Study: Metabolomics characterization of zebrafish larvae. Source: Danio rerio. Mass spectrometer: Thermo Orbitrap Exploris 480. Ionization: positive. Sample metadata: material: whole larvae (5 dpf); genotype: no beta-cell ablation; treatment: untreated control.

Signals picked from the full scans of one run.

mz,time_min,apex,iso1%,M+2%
144.102,7.59,1.9e5,-,-
118.123,7.59,1.7e5,-,-
156.042,7.59,1.5e5,-,-
243.109,7.59,8.8e4,-,-
374.129,7.59,8.6e4,-,-
707.708,7.59,7.9e4,89,-
488.236,7.60,3.5e5,-,-
246.111,7.60,3.2e5,-,-
649.023,7.60,2.9e5,-,-
515.329,7.60,2.4e5,-,-
887.686,7.60,2.0e5,-,-
200.023,7.60,1.3e5,-,-
625.996,7.60,8.7e4,-,-
207.053,7.60,8.3e4,-,-
197.129,7.61,4.7e5,-,-
283.046,7.61,3.4e5,-,-
187.108,7.61,2.0e5,-,-
164.008,7.61,1.5e5,-,-
217.118,7.61,1.3e5,-,-
538.015,7.61,9.2e4,-,-
514.326,7.61,8.6e4,-,-
173.128,7.62,5.8e5,-,-
228.143,7.62,4.8e5,14,-
291.130,7.62,4.0e5,-,-
611.067,7.62,1.0e5,-,-
534.173,7.62,9.8e4,-,-
265.043,7.62,9.6e4,-,-
196.125,7.62,9.5e4,-,-
102.055,7.63,6.5e5,-,-
74.060,7.63,5.6e5,-,-
231.170,7.63,2.7e5,-,-
563.978,7.63,1.5e5,-,-
389.180,7.63,1.4e5,-,-
118.123,7.63,1.3e5,-,-
105.068,7.63,1.2e5,-,-
78.067,7.63,1.2e5,-,-
237.012,7.63,1.1e5,-,-
129.066,7.63,1.0e5,-,-
109.081,7.64,6.5e5,-,-
79.043,7.64,4.8e5,-,-
